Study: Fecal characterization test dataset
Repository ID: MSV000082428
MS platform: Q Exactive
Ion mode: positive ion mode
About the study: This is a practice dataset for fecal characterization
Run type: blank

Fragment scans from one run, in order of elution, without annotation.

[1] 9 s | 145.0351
above 30% of base peak: 84.9598 122.0192. 5-30%: 97.0076 102.9701 121.9662. below 5%: 120.9808.

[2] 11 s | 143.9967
above 30% of base peak: 84.9598. 5-30%: 97.0075 102.9702 120.0235 120.9807 122.0192. below 5%: 121.9661.

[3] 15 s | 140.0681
above 30% of base peak: 74.0967 116.9653 116.9715 140.0681. 5-30%: 56.9652 57.9353 80.9452 100.0243 114.0889 118.0349.

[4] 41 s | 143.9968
above 30% of base peak: 84.9598 120.0236 122.0192. 5-30%: 97.0077 102.9702 120.9808.

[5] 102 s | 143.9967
above 30% of base peak: 84.9598 120.0236 122.0192. 5-30%: 97.0076 102.9703 120.9809.

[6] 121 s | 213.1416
above 30% of base peak: 131.9297 149.9406 213.1415. 5-30%: 84.9598 88.0755 129.0478 143.9964 145.0430 173.0007 195.1307.

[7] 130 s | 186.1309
above 30% of base peak: 79.0213 84.9600 88.0216 93.0368 122.9646 163.1150. 5-30%: 59.0093 74.0966 121.9662 145.1044.

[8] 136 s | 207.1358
above 30% of base peak: 84.9598 115.9641 143.9967. 5-30%: 102.9703 120.9811 125.9863 133.9747 149.0601 207.1355. below 5%: 184.0020.

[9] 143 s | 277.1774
above 30% of base peak: 90.9768 277.1774. 5-30%: 120.1567.

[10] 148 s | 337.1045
above 30% of base peak: 337.1052. below 5%: 144.1416 176.2169.

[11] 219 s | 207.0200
above 30% of base peak: 115.9641 133.9745. 5-30%: 156.9908 165.9912 184.0017. below 5%: 116.9725.

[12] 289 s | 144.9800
above 30% of base peak: 121.9661. 5-30%: 62.9295 103.9554 144.9819.

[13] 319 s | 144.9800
above 30% of base peak: 121.9662. 5-30%: 62.9295 103.9556 144.9824.

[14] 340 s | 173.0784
above 30% of base peak: 173.0784. 5-30%: 90.9767. below 5%: 57.9482 132.0811.

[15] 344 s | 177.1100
above 30% of base peak: 177.1134. 5-30%: 89.0597 100.8971 109.0760 119.0493 136.0219 136.0370 136.0869 137.0944 150.1029.

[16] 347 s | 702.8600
above 30% of base peak: 90.9766 158.9641 226.9517. 5-30%: 362.9274. below 5%: 354.1969 596.2313.

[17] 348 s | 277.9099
above 30% of base peak: 90.9767. 5-30%: 167.9937. below 5%: 89.1260 130.0975 179.2241.

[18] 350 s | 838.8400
above 30% of base peak: 90.9767 158.9641 226.9516. 5-30%: 294.9379 362.9278 430.9126.

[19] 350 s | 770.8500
above 30% of base peak: 90.9767 158.9642 226.9516. 5-30%: 362.9258. below 5%: 430.9128.

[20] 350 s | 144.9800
above 30% of base peak: 121.9662. 5-30%: 62.9295 103.9556. below 5%: 144.9822.

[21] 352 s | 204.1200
above 30% of base peak: 113.9637 131.9743. 5-30%: 72.9374 154.9903. below 5%: 90.9474 112.9669 122.0712 163.0980.

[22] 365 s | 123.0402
above 30% of base peak: 79.0181 100.0244 118.0349. 5-30%: 56.9653 70.0128 72.9374 82.0139 88.0232 90.9477 101.0250.

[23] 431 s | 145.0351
above 30% of base peak: 84.9597 122.0192. 5-30%: 97.0076 102.9703 121.9660.

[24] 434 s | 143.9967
above 30% of base peak: 84.9598. 5-30%: 97.0076 102.9702 120.0236 120.9808 122.0192.

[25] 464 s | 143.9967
above 30% of base peak: 84.9597. 5-30%: 97.0077 102.9702 120.0235 120.9807 122.0192.

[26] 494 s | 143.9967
above 30% of base peak: 84.9598. 5-30%: 97.0076 102.9702 120.0236 120.9808 122.0192.

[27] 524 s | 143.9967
above 30% of base peak: 84.9598. 5-30%: 97.0076 102.9702 120.0236 120.9809 122.0192.

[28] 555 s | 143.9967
above 30% of base peak: 84.9597. 5-30%: 97.0076 102.9702 120.0235 120.9808 122.0192.

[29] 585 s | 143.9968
above 30% of base peak: 84.9598 120.0236 122.0193. 5-30%: 97.0076 102.9703 120.9806.

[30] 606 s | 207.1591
above 30% of base peak: 84.9598 143.9968. 5-30%: 102.9702 120.9807 125.9862. below 5%: 162.0072.

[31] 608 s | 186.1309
above 30% of base peak: 79.0211 84.9597 88.0216 93.0364 163.1147. 5-30%: 58.0056 74.0969 76.9639.

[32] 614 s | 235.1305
above 30% of base peak: 235.1311. 5-30%: 57.0701 74.9308 97.0113.

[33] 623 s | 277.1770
above 30% of base peak: 90.9767 277.1769. 5-30%: 127.8660. below 5%: 52.0350.

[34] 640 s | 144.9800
above 30% of base peak: 121.9661. 5-30%: 62.9295 103.9555 144.9822.

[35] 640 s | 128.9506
above 30% of base peak: 86.0065 88.0757. 5-30%: 72.9374 87.0189 87.9216 88.9320 95.0113 105.0274 111.9682.

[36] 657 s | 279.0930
above 30% of base peak: 219.0569 279.0927. 5-30%: 133.1681 149.0235.

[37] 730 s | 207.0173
above 30% of base peak: 115.9640 133.9746. 5-30%: 116.9724 156.9913 165.9905 184.0018.

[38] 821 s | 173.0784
above 30% of base peak: 173.0783. 5-30%: 90.9767. below 5%: 52.9257 59.0494 82.9511 160.9177.

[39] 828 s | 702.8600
above 30% of base peak: 90.9766 158.9641 226.9515. 5-30%: 362.9260. below 5%: 226.9289.

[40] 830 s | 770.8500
above 30% of base peak: 90.9766 158.9640 226.9515. 5-30%: 362.9272. below 5%: 430.9113.

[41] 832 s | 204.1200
above 30% of base peak: 113.9636 131.9742. 5-30%: 72.9373 154.9902. below 5%: 90.9476 112.9666 122.0711 163.0979.

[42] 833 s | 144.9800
above 30% of base peak: 121.9661. 5-30%: 62.9294 103.9555 144.9821.

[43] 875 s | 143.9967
above 30% of base peak: 84.9598 120.0235 121.9661 122.0192. 5-30%: 60.9580 62.9295 79.0181 97.0076 102.9702 120.9810.

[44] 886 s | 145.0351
above 30% of base peak: 122.0192. 5-30%: 84.9598 97.0074 121.9661. below 5%: 62.9294 102.9701.

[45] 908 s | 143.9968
above 30% of base peak: 84.9598. 5-30%: 97.0076 102.9702 120.0236 120.9809 122.0193.

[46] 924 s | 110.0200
above 30% of base peak: 87.0041. 5-30%: 67.0545 72.9374 77.9991 96.0094.

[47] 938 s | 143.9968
above 30% of base peak: 84.9598. 5-30%: 97.0076 102.9702 120.0236 120.9808 122.0192.
